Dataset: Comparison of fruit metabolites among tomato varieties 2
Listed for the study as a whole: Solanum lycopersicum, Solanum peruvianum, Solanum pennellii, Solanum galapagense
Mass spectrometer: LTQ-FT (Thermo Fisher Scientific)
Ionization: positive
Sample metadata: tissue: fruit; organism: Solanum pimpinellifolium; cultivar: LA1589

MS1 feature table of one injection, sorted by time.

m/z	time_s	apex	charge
570.316	52	4.0e3	-
811.387	53	1.8e4	-
1139.673	55	8.9e3	-
834.421	56	1.4e4	-
313.000	56	1.1e4	-
359.751	58	8.0e3	-
570.331	60	1.7e4	-
610.314	60	4.3e3	-
553.601	61	2.4e4	-
309.988	63	4.6e3	-
811.452	63	4.0e3	-
376.039	68	6.2e4	-
265.954	68	5.0e4	-
376.034	68	8.1e3	-
843.459	68	7.5e3	-
312.999	69	1.8e4	-
1139.659	69	1.6e4	-
553.932	69	1.5e4	-
1361.269	69	1.4e4	-
810.345	69	7.8e3	-
1123.642	69	7.4e3	-
223.381	69	6.4e3	-
810.971	69	5.2e3	-
553.588	71	5.6e3	-
308.010	71	3.4e3	-
267.951	72	5.8e4	-
1115.570	72	8.6e3	-
1119.734	74	1.1e4	-
377.042	74	7.9e3	-
1115.066	76	1.3e4	-
265.954	77	6.0e4	-
415.199	77	1.4e4	-
313.993	77	1.2e4	-
539.617	77	9.6e3	-
1495.778	77	7.1e3	-
610.245	77	6.5e3	-
308.978	77	6.4e3	-
307.991	79	3.9e3	-
611.277	80	8.0e3	-
821.913	80	7.2e3	-
236.184	82	2.0e4	-
377.042	84	8.1e3	-
540.604	84	7.8e3	-
609.292	85	5.5e4	-
810.937	87	2.7e4	-
1139.664	87	1.3e4	-
378.031	87	9.7e3	-
553.935	88	1.1e4	-
541.283	90	4.7e3	-
1361.773	91	9.8e3	-
1217.511	91	6.6e3	-
811.439	93	1.0e4	-
553.921	93	4.5e3	-
810.847	93	3.9e3	-
1115.570	98	1.1e4	-
311.002	99	5.5e4	-
267.951	99	4.7e4	-
312.999	99	1.5e4	-
359.745	99	8.1e3	-
378.036	101	6.1e4	1
843.461	101	9.1e3	-
266.957	101	4.4e3	-
1218.506	101	3.7e3	-
611.276	104	9.7e3	-
1080.560	104	6.0e3	-
570.331	106	1.8e4	-
539.609	109	9.7e3	-
821.914	111	6.2e3	-
236.181	111	3.8e3	-
378.036	112	6.1e4	-
236.184	112	3.8e4	-
1114.571	112	9.4e3	-
359.748	112	9.3e3	-
1495.781	112	9.0e3	-
811.906	112	8.1e3	-
269.813	112	7.8e3	-
810.468	114	3.9e3	-
821.413	115	9.4e3	-
1125.695	115	8.2e3	-
811.454	115	3.5e3	-
1119.729	123	1.0e4	-
265.954	125	6.6e4	-
810.379	126	5.4e4	2
1115.064	126	1.7e4	-
609.242	126	1.4e4	-
267.948	126	9.6e3	-
1102.663	126	9.1e3	-
1123.642	126	5.4e3	-
810.936	128	4.4e4	-
380.033	128	2.5e4	-
1361.774	128	1.5e4	-
553.253	128	1.3e4	-
579.271	128	9.9e3	-
811.451	128	7.3e3	-
309.988	128	5.3e3	-
265.954	130	8.1e4	-
311.998	131	1.4e4	-
359.748	131	1.0e4	-
269.806	133	9.5e3	-
541.283	133	8.7e3	-
